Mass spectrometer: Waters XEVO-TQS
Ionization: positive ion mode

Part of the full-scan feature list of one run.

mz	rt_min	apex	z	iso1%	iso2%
346.237	13.32	2.4e6	-	-	-
346.363	13.32	2.3e6	-	-	-
348.379	13.32	1.7e6	-	-	-
335.522	13.32	1.7e6	-	-	-
429.996	13.32	1.6e6	-	-	-
212.111	13.32	1.5e6	-	-	-
240.790	13.35	2.7e6	-	-	-
306.214	13.35	2.6e6	-	-	-
345.984	13.35	2.1e6	-	-	-
306.530	13.35	2.0e6	-	-	-
374.094	13.35	1.8e6	-	-	-
348.253	13.35	1.6e6	-	-	-
430.437	13.35	1.6e6	-	-	-
148.951	13.35	1.2e6	-	-	-
430.626	13.39	1.8e6	-	-	-
430.059	13.39	1.6e6	-	-	-
374.409	13.42	2.2e6	-	-	-
345.921	13.42	2.1e6	-	-	-
345.858	13.42	1.6e6	-	-	-
335.144	13.42	1.6e6	-	-	-
171.202	13.42	1.5e6	-	-	-
241.042	13.42	1.5e6	-	-	-
212.300	13.42	1.4e6	-	-	-
347.875	13.42	1.3e6	-	-	-
306.151	13.45	2.3e6	2	63	-
428.673	13.45	2.2e6	-	-	-
241.168	13.45	1.7e6	-	-	-
171.265	13.45	1.6e6	-	-	-
240.853	13.45	1.4e6	-	-	-
240.916	13.45	1.4e6	-	-	-
211.796	13.45	1.2e6	-	-	-
488.859	13.49	2.5e6	-	-	-
173.093	13.49	1.4e6	-	-	-
335.396	13.49	1.4e6	-	-	-
306.025	13.52	2.6e6	-	-	-
362.875	13.52	2.5e6	-	-	-
334.955	13.52	2.3e6	-	-	-
430.500	13.52	2.1e6	-	-	-
402.329	13.52	2.0e6	-	-	-
306.593	13.52	1.9e6	-	-	-
430.563	13.52	1.7e6	-	-	-
428.610	13.52	1.4e6	-	-	-
363.064	13.55	1.7e6	-	-	-
241.294	13.55	1.6e6	-	-	-
335.207	13.55	1.6e6	-	-	-
363.190	13.55	1.5e6	-	-	-
227.806	13.59	1.5e6	-	-	-
188.915	13.59	1.4e6	-	-	-
305.962	13.62	2.5e6	-	-	-
348.569	13.62	1.6e6	-	-	-
430.122	13.62	1.4e6	-	-	-
114.470	13.65	1.2e6	-	-	-
305.836	13.72	2.9e6	-	-	-
430.248	13.72	1.4e6	-	-	-
356.195	13.72	1.4e6	-	-	-
430.689	13.75	1.3e6	-	-	-
189.104	13.79	1.7e6	-	-	-
340.816	13.89	1.4e6	-	-	-
281.886	13.92	1.8e6	-	-	-
193.075	13.92	1.6e6	-	-	-
171.076	13.95	1.8e6	-	-	-
428.547	13.95	1.8e6	-	-	-
429.303	13.99	2.1e6	-	-	-
369.178	13.99	1.7e6	-	-	-
96.000	13.99	1.7e6	-	-	-
212.111	14.06	2.0e6	-	-	-
430.311	14.06	1.8e6	-	-	-
283.209	14.06	1.7e6	-	-	-
212.174	14.12	2.3e6	-	-	-
415.249	14.12	2.0e6	-	-	-
211.985	14.16	1.9e6	-	-	-
227.617	14.16	1.8e6	-	-	-
341.068	14.19	2.3e6	-	-	-
163.071	14.19	2.1e6	-	-	-
488.102	14.19	2.1e6	-	-	-
212.300	14.19	2.0e6	-	-	-
114.974	14.22	2.3e6	-	-	-
186.141	14.22	2.3e6	-	-	-
462.453	14.22	2.1e6	-	-	-
115.100	14.26	2.5e6	-	-	-
114.848	14.29	2.6e6	-	-	-
209.211	14.29	2.4e6	-	-	-
208.959	14.32	2.7e6	-	-	-
115.164	14.32	2.6e6	-	-	-
267.893	14.32	2.5e6	-	-	-
369.241	14.36	2.2e6	-	-	-
114.911	14.39	2.9e6	-	-	-
371.888	14.39	2.1e6	-	-	-
341.131	14.42	2.4e6	-	-	-
282.012	14.46	2.8e6	-	-	-
341.194	14.46	2.6e6	-	-	-
388.085	14.46	2.6e6	-	-	-
488.418	14.49	2.8e6	-	-	-
173.093	14.49	2.7e6	-	-	-
209.148	14.49	2.5e6	-	-	-
356.132	14.49	2.4e6	-	-	-
209.085	14.52	2.4e6	-	-	-
398.736	14.52	2.2e6	-	-	-
414.681	14.56	3.1e6	-	-	-
356.195	14.56	2.6e6	-	-	-
487.976	14.59	2.4e6	-	-	-
209.022	14.59	2.3e6	-	-	-
115.100	14.62	3.4e6	-	-	-
228.499	14.62	3.1e6	-	-	-
488.481	14.62	3.0e6	-	-	-
408.820	14.62	2.8e6	-	-	-
306.151	14.66	1.9e6	-	-	-
399.619	14.69	2.8e6	-	-	-
340.942	14.69	2.6e6	-	-	-
281.886	14.72	2.6e6	-	-	-
355.690	14.72	2.5e6	-	-	-
162.567	14.76	2.8e6	-	-	-
283.146	14.76	2.3e6	-	-	-
